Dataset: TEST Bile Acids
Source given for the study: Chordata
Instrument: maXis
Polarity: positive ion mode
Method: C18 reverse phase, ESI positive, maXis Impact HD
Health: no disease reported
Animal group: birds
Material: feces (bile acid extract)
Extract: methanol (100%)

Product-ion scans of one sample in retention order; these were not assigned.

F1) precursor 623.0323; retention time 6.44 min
- (331.954 : 12)
- (351.961 : 8)
- (393.971 : 23)
- (395.967 : 5)
- (413.976 : 16)
- (415.973 : 16)
- (455.988 : 20)
- (457.984 : 6)
- (475.994 : 19)
- (477.989 : 41)
- (540.007 : 96)
- (541.007 : 13)
- (558.017 : 32)
- (623.032 : 100)

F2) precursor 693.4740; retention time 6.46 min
- (221.127 : 2)
- (289.948 : 1)
- (316.022 : 1)
- (602.027 : 2)
- (693.477 : 100)

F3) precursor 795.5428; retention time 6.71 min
- (134.089 : 6)
- (178.115 : 5)
- (184.071 : 7)
- (362.908 : 5)
- (540.012 : 7)
- (711.923 : 21)
- (713.932 : 6)
- (764.813 : 5)
- (795.540 : 100)

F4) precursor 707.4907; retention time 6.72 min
- (134.092 : 1)
- (184.068 : 1)
- (455.321 : 1)
- (644.013 : 2)
- (644.998 : 1)
- (707.492 : 100)

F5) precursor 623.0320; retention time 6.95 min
- (289.946 : 6)
- (331.956 : 11)
- (351.960 : 7)
- (393.970 : 19)
- (413.977 : 12)
- (415.971 : 12)
- (455.987 : 19)
- (457.982 : 7)
- (475.994 : 20)
- (477.990 : 39)
- (540.006 : 100)
- (541.009 : 11)
- (558.016 : 34)
- (623.033 : 91)

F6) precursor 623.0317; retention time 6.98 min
- (289.945 : 5)
- (331.953 : 9)
- (351.960 : 7)
- (393.970 : 25)
- (413.976 : 14)
- (415.975 : 12)
- (455.987 : 20)
- (457.982 : 6)
- (475.994 : 21)
- (477.990 : 34)
- (540.006 : 100)
- (541.010 : 13)
- (558.018 : 31)
- (623.032 : 89)

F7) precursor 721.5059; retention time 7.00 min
- (133.064 : 2)
- (184.070 : 2)
- (306.187 : 2)
- (721.507 : 100)

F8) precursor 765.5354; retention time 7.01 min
- (131.074 : 5)
- (184.069 : 16)
- (185.074 : 6)
- (341.303 : 7)
- (393.855 : 4)
- (765.533 : 100)

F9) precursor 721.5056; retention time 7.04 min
- (177.110 : 3)
- (516.196 : 2)
- (721.508 : 100)

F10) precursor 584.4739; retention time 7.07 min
- (131.072 : 5)
- (133.086 : 100)
- (177.114 : 39)
- (178.117 : 9)
- (221.143 : 6)
- (231.119 : 6)
- (283.174 : 10)
- (285.958 : 6)
- (309.184 : 5)
- (327.213 : 9)
- (371.227 : 46)
- (372.232 : 16)
- (521.016 : 5)
- (558.021 : 28)

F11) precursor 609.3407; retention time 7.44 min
- (174.002 : 3)
- (184.076 : 3)
- (191.058 : 4)
- (271.106 : 3)
- (310.902 : 3)
- (311.167 : 4)
- (327.163 : 4)
- (329.180 : 5)
- (346.193 : 4)
- (347.189 : 30)
- (365.205 : 8)
- (366.208 : 4)
- (426.684 : 3)
- (609.340 : 100)

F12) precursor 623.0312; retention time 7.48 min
- (289.944 : 6)
- (331.952 : 10)
- (351.960 : 8)
- (393.970 : 18)
- (413.977 : 11)
- (415.974 : 10)
- (455.988 : 15)
- (457.983 : 5)
- (475.994 : 19)
- (477.990 : 34)
- (540.006 : 92)
- (541.008 : 8)
- (558.016 : 30)
- (623.031 : 100)

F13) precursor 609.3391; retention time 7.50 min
- (307.236 : 4)
- (449.045 : 4)
- (607.325 : 6)
- (609.342 : 100)

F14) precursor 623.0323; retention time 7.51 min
- (289.944 : 8)
- (331.953 : 11)
- (351.961 : 9)
- (393.970 : 22)
- (413.977 : 14)
- (415.972 : 14)
- (455.986 : 20)
- (457.981 : 6)
- (475.994 : 22)
- (477.990 : 35)
- (540.006 : 100)
- (541.009 : 14)
- (558.016 : 28)
- (623.032 : 96)

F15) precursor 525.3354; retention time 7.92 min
- (467.292 : 4)
- (522.607 : 6)
- (523.591 : 3)
- (525.332 : 100)

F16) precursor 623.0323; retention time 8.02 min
- (289.944 : 6)
- (331.953 : 12)
- (351.959 : 8)
- (393.971 : 21)
- (413.977 : 12)
- (415.970 : 14)
- (455.988 : 18)
- (457.982 : 6)
- (475.995 : 20)
- (477.989 : 37)
- (540.005 : 93)
- (541.009 : 11)
- (558.016 : 30)
- (623.033 : 100)

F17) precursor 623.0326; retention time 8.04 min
- (289.945 : 6)
- (331.954 : 11)
- (351.961 : 8)
- (393.971 : 19)
- (413.978 : 13)
- (415.972 : 14)
- (455.987 : 22)
- (475.994 : 21)
- (477.990 : 35)
- (478.992 : 5)
- (540.006 : 98)
- (541.009 : 11)
- (558.015 : 33)
- (623.031 : 100)

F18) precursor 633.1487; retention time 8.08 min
- (223.063 : 9)
- (224.066 : 25)
- (226.037 : 14)
- (285.011 : 12)
- (287.011 : 17)
- (300.063 : 17)
- (301.058 : 12)
- (304.018 : 11)
- (356.072 : 20)
- (357.066 : 29)
- (359.059 : 11)
- (361.023 : 10)
- (631.477 : 11)
- (633.153 : 100)

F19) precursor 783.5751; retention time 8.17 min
- (184.073 : 100)
- (185.076 : 8)
- (301.138 : 4)
- (393.296 : 36)
- (394.299 : 5)
- (413.264 : 31)
- (414.269 : 12)

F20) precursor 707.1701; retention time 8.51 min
- (184.073 : 8)
- (223.064 : 11)
- (225.056 : 8)
- (227.040 : 6)
- (287.007 : 7)
- (299.059 : 10)
- (300.065 : 11)
- (301.064 : 10)
- (355.071 : 13)
- (356.074 : 8)
- (357.067 : 12)
- (359.033 : 6)
- (361.026 : 12)
- (707.168 : 100)

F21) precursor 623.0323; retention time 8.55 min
- (289.945 : 6)
- (331.953 : 8)
- (351.961 : 7)
- (393.971 : 19)
- (413.976 : 13)
- (415.972 : 12)
- (455.987 : 18)
- (457.984 : 6)
- (475.994 : 19)
- (477.989 : 35)
- (540.006 : 92)
- (541.008 : 12)
- (558.017 : 28)
- (623.032 : 100)

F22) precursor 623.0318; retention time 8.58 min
- (289.943 : 8)
- (331.954 : 12)
- (351.960 : 9)
- (393.970 : 21)
- (413.977 : 16)
- (415.973 : 16)
- (455.988 : 20)
- (457.983 : 7)
- (475.994 : 24)
- (477.989 : 39)
- (540.006 : 100)
- (541.007 : 12)
- (558.016 : 34)
- (623.032 : 99)

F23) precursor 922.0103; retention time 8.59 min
- (415.175 : 13)
- (416.179 : 10)
- (417.183 : 3)
- (471.237 : 9)
- (472.240 : 5)
- (473.239 : 2)
- (527.301 : 11)
- (528.302 : 11)
- (529.311 : 2)
- (563.228 : 4)
- (564.227 : 2)
- (582.241 : 3)
- (619.290 : 2)
- (922.011 : 100)

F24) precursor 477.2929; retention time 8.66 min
- (147.115 : 11)
- (251.049 : 8)
- (253.043 : 100)
- (254.043 : 7)
- (271.055 : 16)
- (293.274 : 5)
- (309.105 : 46)
- (310.105 : 16)
- (327.111 : 10)
- (365.169 : 17)
- (436.335 : 4)
- (477.294 : 4)

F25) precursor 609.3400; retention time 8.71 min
- (124.088 : 2)
- (125.092 : 2)
- (223.067 : 3)
- (225.040 : 5)
- (227.023 : 2)
- (285.010 : 3)
- (299.062 : 8)
- (606.429 : 3)
- (607.400 : 3)
- (609.340 : 100)

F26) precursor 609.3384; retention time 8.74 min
- (153.126 : 4)
- (194.011 : 4)
- (324.325 : 5)
- (507.947 : 4)
- (549.343 : 3)
- (609.341 : 100)

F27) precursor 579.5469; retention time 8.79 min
- (280.262 : 22)
- (281.294 : 27)
- (282.278 : 100)
- (283.281 : 27)
- (297.300 : 9)
- (299.303 : 30)
- (308.290 : 10)
- (310.315 : 45)
- (323.311 : 21)
- (324.290 : 92)
- (325.298 : 15)
- (325.325 : 13)
- (327.336 : 8)
- (341.314 : 15)

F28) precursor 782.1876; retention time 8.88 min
- (184.072 : 53)
- (285.006 : 12)
- (299.060 : 11)
- (301.057 : 10)
- (355.076 : 7)
- (356.069 : 20)
- (357.066 : 27)
- (358.070 : 12)
- (359.028 : 7)
- (360.030 : 9)
- (361.027 : 8)
- (373.103 : 7)
- (375.084 : 7)
- (782.187 : 100)

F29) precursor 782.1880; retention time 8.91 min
- (146.982 : 6)
- (184.072 : 100)
- (185.076 : 6)
- (223.062 : 12)
- (280.157 : 5)
- (299.059 : 9)
- (301.064 : 5)
- (355.069 : 5)
- (357.069 : 6)
- (358.077 : 8)
- (361.017 : 8)
- (371.094 : 7)
- (780.546 : 5)
- (782.191 : 13)

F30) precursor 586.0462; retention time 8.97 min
- (247.240 : 2)
- (252.268 : 7)
- (264.268 : 100)
- (265.271 : 26)
- (266.280 : 4)
- (282.279 : 22)
- (283.284 : 7)
- (550.501 : 3)
- (558.014 : 7)
- (568.509 : 6)
- (569.508 : 2)

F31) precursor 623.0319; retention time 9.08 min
- (289.942 : 5)
- (331.953 : 10)
- (351.959 : 7)
- (393.970 : 18)
- (413.977 : 14)
- (415.972 : 11)
- (455.986 : 19)
- (457.983 : 5)
- (475.992 : 20)
- (477.989 : 35)
- (540.006 : 93)
- (541.008 : 11)
- (558.017 : 29)
- (623.031 : 100)

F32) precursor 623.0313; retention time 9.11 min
- (289.941 : 7)
- (331.953 : 11)
- (351.960 : 8)
- (393.970 : 23)
- (413.977 : 15)
- (415.973 : 13)
- (455.987 : 19)
- (457.983 : 7)
- (475.993 : 22)
- (477.989 : 41)
- (540.006 : 97)
- (541.009 : 11)
- (558.016 : 32)
- (623.032 : 100)

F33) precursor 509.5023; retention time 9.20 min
- (226.215 : 5)
- (253.262 : 17)
- (254.248 : 93)
- (255.251 : 16)
- (271.273 : 15)
- (272.283 : 3)
- (281.292 : 9)
- (282.277 : 100)
- (283.282 : 18)
- (295.149 : 2)
- (299.304 : 14)
- (310.313 : 4)
- (509.506 : 2)

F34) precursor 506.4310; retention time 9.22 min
- (226.216 : 18)
- (227.213 : 4)
- (243.246 : 6)
- (253.263 : 13)
- (254.249 : 100)
- (255.244 : 3)
- (271.271 : 9)
- (281.296 : 4)
- (282.279 : 68)
- (283.283 : 9)
- (299.305 : 6)
- (310.315 : 20)
- (320.162 : 3)
- (503.317 : 3)

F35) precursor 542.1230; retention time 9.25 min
- (163.109 : 6)
- (167.047 : 9)
- (173.021 : 4)
- (241.100 : 4)
- (256.264 : 4)
- (282.276 : 6)
- (283.284 : 4)
- (299.057 : 5)
- (301.057 : 7)
- (302.057 : 6)
- (542.123 : 100)

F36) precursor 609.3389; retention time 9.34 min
- (115.069 : 6)
- (308.280 : 4)
- (310.312 : 20)
- (324.294 : 16)
- (325.292 : 8)
- (327.332 : 7)
- (341.307 : 4)
- (569.384 : 11)
- (607.313 : 4)
- (607.502 : 4)
- (609.339 : 100)

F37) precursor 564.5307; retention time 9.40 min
- (229.156 : 4)
- (252.268 : 12)
- (264.268 : 100)
- (265.268 : 13)
- (281.290 : 8)
- (282.280 : 65)
- (283.282 : 17)
- (284.285 : 4)
- (299.305 : 14)
- (301.315 : 4)
- (309.320 : 7)
- (310.311 : 50)
- (311.307 : 8)
- (327.338 : 8)

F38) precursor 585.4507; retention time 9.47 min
- (163.077 : 10)
- (177.125 : 19)
- (193.086 : 7)
- (207.102 : 11)
- (264.275 : 8)
- (280.269 : 8)
- (310.311 : 6)
- (311.310 : 10)
- (327.346 : 6)
- (393.965 : 8)
- (413.977 : 9)
- (558.019 : 28)
- (583.495 : 13)
- (585.453 : 100)

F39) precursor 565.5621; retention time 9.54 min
- (281.292 : 16)
- (282.280 : 100)
- (283.281 : 23)
- (284.288 : 5)
- (285.297 : 6)
- (299.317 : 8)
- (309.322 : 14)
- (310.310 : 80)
- (311.312 : 32)
- (312.316 : 10)
- (327.340 : 18)
- (459.256 : 5)
- (563.369 : 6)
- (565.569 : 5)

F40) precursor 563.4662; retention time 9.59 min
- (163.109 : 8)
- (181.044 : 7)
- (191.112 : 7)
- (207.099 : 8)
- (209.118 : 100)
- (210.120 : 15)
- (237.112 : 58)
- (265.178 : 8)
- (282.279 : 56)
- (299.306 : 10)
- (309.326 : 8)
- (310.312 : 51)
- (311.320 : 9)
- (327.336 : 11)

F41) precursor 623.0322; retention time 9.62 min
- (331.954 : 8)
- (351.962 : 7)
- (393.971 : 22)
- (413.978 : 11)
- (415.974 : 10)
- (455.987 : 18)
- (457.985 : 6)
- (475.993 : 19)
- (477.990 : 33)
- (478.989 : 5)
- (540.006 : 95)
- (541.009 : 11)
- (558.016 : 26)
- (623.031 : 100)

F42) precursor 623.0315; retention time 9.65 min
- (289.945 : 7)
- (331.954 : 11)
- (351.959 : 7)
- (373.963 : 5)
- (393.970 : 22)
- (413.976 : 14)
- (415.971 : 14)
- (455.987 : 18)
- (475.995 : 22)
- (477.988 : 41)
- (540.006 : 100)
- (541.007 : 12)
- (558.017 : 32)
- (623.031 : 100)

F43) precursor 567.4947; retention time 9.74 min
- (107.048 : 4)
- (117.963 : 3)
- (139.107 : 4)
- (149.020 : 4)
- (198.183 : 4)
- (281.298 : 7)
- (282.278 : 58)
- (283.279 : 6)
- (299.301 : 5)
- (309.330 : 5)
- (310.311 : 35)
- (311.318 : 10)
- (327.343 : 5)
- (567.495 : 100)

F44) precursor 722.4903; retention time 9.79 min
- (439.202 : 17)
- (440.206 : 5)
- (495.265 : 94)
- (496.269 : 28)
- (551.327 : 100)
- (552.331 : 36)
- (553.334 : 7)
- (607.390 : 79)
- (608.394 : 35)
- (609.396 : 8)
- (663.452 : 42)
- (664.455 : 17)
- (665.457 : 4)
- (685.435 : 34)

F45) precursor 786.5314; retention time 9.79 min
- (123.093 : 3)
- (124.087 : 100)
- (125.084 : 19)
- (184.074 : 3)
- (495.266 : 43)
- (496.271 : 12)
- (551.327 : 50)
- (552.327 : 17)
- (553.335 : 4)
- (607.389 : 51)
- (608.390 : 16)
- (609.398 : 4)
- (663.455 : 23)
- (664.458 : 12)

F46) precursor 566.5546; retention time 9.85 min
- (252.268 : 9)
- (253.273 : 2)
- (264.269 : 100)
- (265.271 : 19)
- (281.295 : 5)
- (282.280 : 30)
- (283.283 : 8)
- (299.310 : 3)
- (309.325 : 3)
- (310.311 : 12)
- (311.315 : 3)
- (327.334 : 2)
- (548.536 : 2)

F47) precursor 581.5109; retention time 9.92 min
- (149.134 : 4)
- (151.070 : 4)
- (213.056 : 3)
- (282.282 : 10)
- (299.274 : 3)
- (306.266 : 4)
- (410.185 : 4)
- (412.988 : 4)
- (579.504 : 6)
- (581.509 : 100)

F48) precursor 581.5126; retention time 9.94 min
- (129.120 : 3)
- (279.131 : 3)
- (282.279 : 8)
- (311.125 : 3)
- (314.298 : 3)
- (545.495 : 3)
- (579.487 : 3)
- (579.528 : 4)
- (581.509 : 100)

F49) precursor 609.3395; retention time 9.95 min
- (149.048 : 4)
- (167.054 : 10)
- (239.096 : 18)
- (245.154 : 4)
- (261.125 : 5)
- (285.009 : 8)
- (286.010 : 5)
- (299.063 : 8)
- (349.230 : 4)
- (355.074 : 29)
- (356.065 : 10)
- (418.995 : 8)
- (607.324 : 6)
- (609.339 : 100)

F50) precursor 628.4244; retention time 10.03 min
- (249.077 : 23)
- (277.072 : 14)
- (529.318 : 17)
- (530.323 : 25)
- (531.329 : 18)
- (532.327 : 14)
- (571.362 : 19)
- (572.371 : 100)
- (573.372 : 30)
- (574.370 : 33)
- (585.377 : 20)
- (587.388 : 19)
- (588.397 : 32)
- (625.539 : 19)

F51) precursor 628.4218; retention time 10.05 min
- (249.078 : 20)
- (277.074 : 23)
- (529.320 : 28)
- (530.321 : 29)
- (543.330 : 24)
- (571.369 : 27)
- (572.372 : 100)
- (573.374 : 45)
- (574.370 : 57)
- (585.372 : 18)
- (587.394 : 41)
- (588.406 : 19)
- (589.400 : 16)
- (625.540 : 18)

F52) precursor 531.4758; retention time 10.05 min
- (107.050 : 100)
- (147.079 : 16)
- (149.059 : 53)
- (163.112 : 29)
- (164.114 : 8)
- (189.089 : 14)
- (193.084 : 4)
- (205.123 : 23)
- (205.157 : 4)
- (219.173 : 16)
- (431.377 : 4)
- (515.443 : 10)
- (516.446 : 4)
- (529.392 : 5)

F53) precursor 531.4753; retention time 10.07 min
- (107.049 : 100)
- (121.066 : 7)
- (147.078 : 21)
- (148.084 : 7)
- (149.060 : 50)
- (151.096 : 8)
- (163.110 : 35)
- (164.117 : 9)
- (189.092 : 12)
- (203.142 : 5)
- (205.122 : 6)
- (207.097 : 6)
- (219.172 : 22)
- (515.452 : 10)

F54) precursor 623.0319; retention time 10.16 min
- (289.942 : 5)
- (331.952 : 12)
- (351.962 : 7)
- (393.971 : 22)
- (413.975 : 11)
- (415.973 : 11)
- (455.988 : 20)
- (457.980 : 6)
- (475.994 : 18)
- (477.990 : 35)
- (540.006 : 97)
- (541.009 : 9)
- (558.015 : 29)
- (623.032 : 100)

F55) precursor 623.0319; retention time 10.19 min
- (289.940 : 5)
- (331.953 : 9)
- (351.962 : 7)
- (393.969 : 15)
- (413.978 : 12)
- (415.972 : 13)
- (455.987 : 14)
- (457.982 : 5)
- (475.993 : 20)
- (477.990 : 34)
- (540.007 : 93)
- (541.007 : 11)
- (558.019 : 27)
- (623.032 : 100)

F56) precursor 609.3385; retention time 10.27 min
- (124.090 : 5)
- (137.051 : 5)
- (239.097 : 12)
- (255.962 : 5)
- (266.999 : 5)
- (355.067 : 10)
- (359.031 : 5)
- (491.940 : 5)
- (607.410 : 14)
- (609.341 : 100)

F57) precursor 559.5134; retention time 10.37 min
- (121.104 : 4)
- (131.975 : 5)
- (170.053 : 5)
- (176.085 : 4)
- (291.206 : 4)
- (307.265 : 4)
- (430.955 : 5)
- (557.427 : 8)
- (557.492 : 6)
- (557.538 : 5)
- (559.514 : 100)

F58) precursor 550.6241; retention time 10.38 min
- (115.964 : 5)
- (133.088 : 6)
- (179.140 : 5)
- (223.057 : 5)
- (225.052 : 5)
- (282.276 : 5)
- (285.023 : 6)
- (296.255 : 6)
- (296.294 : 6)
- (298.346 : 6)
- (310.310 : 5)
- (408.008 : 5)
- (497.201 : 5)
- (550.629 : 100)

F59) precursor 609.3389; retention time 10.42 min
- (115.969 : 5)
- (179.005 : 5)
- (213.041 : 6)
- (217.103 : 5)
- (253.134 : 6)
- (295.087 : 5)
- (300.160 : 5)
- (344.977 : 5)
- (355.070 : 13)
- (607.383 : 9)
- (609.341 : 100)

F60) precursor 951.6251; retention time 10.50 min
- (192.085 : 5)
- (317.153 : 13)
- (318.152 : 7)
- (333.971 : 5)
- (373.211 : 10)
- (374.217 : 5)
- (430.276 : 7)
- (701.047 : 5)
- (718.981 : 5)
- (951.628 : 100)

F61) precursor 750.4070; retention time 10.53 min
- (631.425 : 3)
- (693.353 : 3)
- (709.379 : 100)
- (710.383 : 52)
- (711.376 : 49)
- (712.382 : 14)
- (713.381 : 6)
- (750.398 : 4)

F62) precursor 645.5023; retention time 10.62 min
- (230.253 : 4)
- (230.890 : 5)
- (264.265 : 16)
- (458.033 : 4)
- (587.549 : 100)
- (588.553 : 17)
- (589.555 : 5)
- (643.399 : 4)

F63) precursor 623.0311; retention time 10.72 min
- (289.944 : 8)
- (331.953 : 8)
- (351.963 : 8)
- (393.971 : 27)
- (413.974 : 18)
- (415.972 : 15)
- (455.989 : 19)
- (475.993 : 27)
- (477.987 : 37)
- (478.993 : 8)
- (540.007 : 96)
- (541.008 : 11)
- (558.018 : 27)
- (623.033 : 100)

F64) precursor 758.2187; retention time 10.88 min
- (167.054 : 36)
- (225.040 : 15)
- (239.096 : 52)
- (281.048 : 13)
- (299.061 : 100)
- (300.063 : 19)
- (355.073 : 23)
- (359.028 : 81)
- (361.024 : 13)
- (415.035 : 25)
- (416.035 : 19)
- (417.036 : 16)
- (429.081 : 22)
- (503.106 : 17)

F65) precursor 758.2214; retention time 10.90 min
- (167.055 : 40)
- (225.044 : 19)
- (239.094 : 44)
- (285.007 : 15)
- (299.062 : 100)
- (300.063 : 31)
- (301.059 : 16)
- (344.974 : 12)
- (355.069 : 28)
- (359.028 : 65)
- (360.026 : 19)
- (415.036 : 29)
- (416.037 : 13)
- (429.087 : 19)

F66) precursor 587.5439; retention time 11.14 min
- (149.008 : 4)
- (224.858 : 4)
- (261.106 : 4)
- (280.125 : 3)
- (297.982 : 4)
- (340.144 : 5)
- (546.973 : 4)
- (587.548 : 100)

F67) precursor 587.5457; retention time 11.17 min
- (106.966 : 4)
- (127.109 : 4)
- (178.002 : 3)
- (441.866 : 4)
- (544.997 : 4)
- (585.529 : 4)
- (587.547 : 100)

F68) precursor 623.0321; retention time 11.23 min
- (291.935 : 9)
- (331.953 : 12)
- (333.950 : 11)
- (351.960 : 9)
- (393.969 : 29)
- (413.983 : 13)
- (455.978 : 21)
- (475.991 : 9)
- (477.991 : 44)
- (540.005 : 100)
- (541.008 : 10)
- (558.019 : 54)
- (621.418 : 14)
- (623.034 : 88)

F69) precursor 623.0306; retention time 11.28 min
- (287.947 : 10)
- (351.960 : 10)
- (393.966 : 19)
- (395.967 : 9)
- (413.976 : 15)
- (415.971 : 14)
- (455.987 : 10)
- (475.993 : 20)
- (477.991 : 50)
- (540.007 : 77)
- (541.007 : 11)
- (558.021 : 38)
- (559.020 : 9)
- (623.029 : 100)

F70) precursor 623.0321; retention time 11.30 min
- (331.956 : 9)
- (351.961 : 16)
- (393.968 : 23)
- (415.975 : 25)
- (455.987 : 27)
- (475.996 : 27)
- (477.986 : 43)
- (478.991 : 9)
- (540.005 : 100)
- (541.003 : 15)
- (558.020 : 27)
- (602.025 : 10)
- (621.410 : 10)
- (623.030 : 94)

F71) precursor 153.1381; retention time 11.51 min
- (97.088 : 7)
- (99.087 : 5)
- (125.111 : 13)
- (153.140 : 100)

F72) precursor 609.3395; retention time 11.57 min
- (116.972 : 5)
- (203.039 : 5)
- (226.948 : 5)
- (453.252 : 6)
- (469.344 : 5)
- (589.340 : 5)
- (607.384 : 5)
- (609.342 : 100)

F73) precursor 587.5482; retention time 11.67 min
- (119.961 : 7)
- (148.981 : 5)
- (372.988 : 6)
- (585.481 : 7)
- (587.552 : 100)

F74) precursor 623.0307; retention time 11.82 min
- (290.927 : 11)
- (311.952 : 15)
- (349.961 : 11)
- (351.965 : 17)
- (393.974 : 30)
- (413.974 : 21)
- (455.992 : 20)
- (475.990 : 16)
- (477.982 : 52)
- (540.004 : 100)
- (541.010 : 16)
- (558.013 : 30)
- (621.423 : 14)
- (623.032 : 89)

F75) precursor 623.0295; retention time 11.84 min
- (125.992 : 11)
- (289.943 : 9)
- (331.951 : 9)
- (393.970 : 21)
- (395.967 : 9)
- (413.981 : 12)
- (415.974 : 13)
- (455.989 : 15)
- (475.993 : 17)
- (477.988 : 23)
- (540.004 : 92)
- (558.011 : 30)
- (621.418 : 14)
- (623.028 : 100)

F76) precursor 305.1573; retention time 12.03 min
- (212.232 : 6)
- (246.816 : 4)
- (303.182 : 6)
- (305.157 : 100)

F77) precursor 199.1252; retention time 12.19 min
- (132.960 : 7)
- (139.029 : 4)
- (148.976 : 12)
- (153.047 : 7)
- (154.056 : 4)
- (155.032 : 8)
- (169.079 : 31)
- (173.038 : 4)
- (177.953 : 4)
- (178.002 : 5)
- (181.115 : 100)
- (182.118 : 16)
- (183.110 : 5)
- (184.111 : 5)

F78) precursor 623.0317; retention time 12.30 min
- (287.947 : 7)
- (331.954 : 13)
- (351.959 : 9)
- (393.969 : 22)
- (413.978 : 14)
- (415.973 : 12)
- (455.987 : 22)
- (457.986 : 6)
- (475.993 : 22)
- (477.990 : 39)
- (540.005 : 85)
- (541.009 : 9)
- (558.017 : 31)
- (623.032 : 100)

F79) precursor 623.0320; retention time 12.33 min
- (289.942 : 6)
- (331.953 : 9)
- (351.960 : 9)
- (393.970 : 20)
- (413.976 : 11)
- (415.970 : 10)
- (455.986 : 13)
- (457.982 : 6)
- (475.995 : 19)
- (477.989 : 38)
- (540.005 : 89)
- (541.007 : 8)
- (558.018 : 29)
- (623.033 : 100)

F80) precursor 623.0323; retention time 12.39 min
- (289.942 : 6)
- (331.953 : 12)
- (351.961 : 10)
- (393.971 : 23)
- (413.977 : 16)
- (415.971 : 16)
- (455.989 : 21)
- (457.983 : 7)
- (475.993 : 23)
- (477.989 : 38)
- (540.006 : 100)
- (541.006 : 14)
- (558.016 : 34)
- (623.032 : 95)

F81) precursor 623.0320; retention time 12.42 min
- (289.942 : 6)
- (331.954 : 11)
- (351.960 : 9)
- (393.969 : 19)
- (413.977 : 13)
- (415.973 : 16)
- (455.987 : 19)
- (457.983 : 7)
- (475.993 : 21)
- (477.989 : 42)
- (540.006 : 100)
- (541.010 : 12)
- (558.016 : 34)
- (623.031 : 95)

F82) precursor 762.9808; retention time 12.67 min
- (477.985 : 11)
- (540.003 : 22)
- (602.022 : 56)
- (622.024 : 13)
- (675.960 : 11)
- (677.965 : 81)
- (693.973 : 17)
- (695.974 : 100)
- (696.974 : 19)
- (705.985 : 13)
- (712.003 : 10)
- (721.953 : 35)
- (722.963 : 13)
- (739.967 : 48)

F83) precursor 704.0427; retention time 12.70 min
- (200.981 : 4)
- (230.881 : 5)
- (266.909 : 5)
- (497.828 : 4)
- (518.005 : 4)
- (562.303 : 5)
- (602.021 : 12)
- (622.027 : 8)
- (627.118 : 5)
- (644.009 : 100)
- (645.016 : 10)
- (657.979 : 7)

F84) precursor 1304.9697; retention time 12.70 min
- (266.919 : 8)
- (622.026 : 17)
- (683.955 : 12)
- (684.964 : 7)
- (685.949 : 7)
- (701.961 : 100)
- (702.956 : 16)
- (703.963 : 54)
- (704.964 : 10)
- (705.979 : 7)
- (711.958 : 11)
- (721.968 : 8)
- (724.960 : 9)
- (1304.981 : 35)

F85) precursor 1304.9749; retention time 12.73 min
- (622.035 : 29)
- (623.017 : 6)
- (683.955 : 21)
- (685.955 : 7)
- (701.959 : 100)
- (702.975 : 18)
- (703.958 : 49)
- (704.965 : 9)
- (705.995 : 7)
- (711.972 : 5)
- (713.940 : 6)
- (724.972 : 10)
- (851.901 : 5)
- (1304.964 : 20)

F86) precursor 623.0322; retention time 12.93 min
- (289.944 : 6)
- (331.955 : 10)
- (351.960 : 7)
- (393.971 : 20)
- (413.976 : 12)
- (415.972 : 11)
- (455.988 : 17)
- (457.983 : 5)
- (475.994 : 19)
- (477.989 : 33)
- (540.006 : 87)
- (541.009 : 11)
- (558.016 : 28)
- (623.032 : 100)

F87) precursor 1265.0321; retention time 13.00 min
- (622.026 : 12)
- (623.013 : 3)
- (644.011 : 100)
- (645.015 : 11)
- (976.465 : 4)

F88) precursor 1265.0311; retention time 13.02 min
- (622.024 : 12)
- (644.016 : 100)
- (645.011 : 29)
- (827.037 : 3)

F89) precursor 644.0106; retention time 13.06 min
- (147.009 : 6)
- (151.973 : 6)
- (255.898 : 6)
- (314.881 : 6)
- (365.702 : 6)
- (493.144 : 6)
- (540.024 : 8)
- (582.013 : 8)
- (602.021 : 35)
- (603.035 : 10)
- (637.984 : 7)
- (644.009 : 100)

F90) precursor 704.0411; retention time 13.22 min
- (427.946 : 5)
- (539.992 : 4)
- (602.023 : 12)
- (622.029 : 15)
- (644.013 : 100)
- (645.005 : 18)
- (685.971 : 6)

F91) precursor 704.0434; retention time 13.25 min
- (558.694 : 3)
- (582.023 : 7)
- (602.024 : 17)
- (603.036 : 4)
- (622.036 : 9)
- (644.012 : 100)
- (645.009 : 11)
- (645.996 : 6)
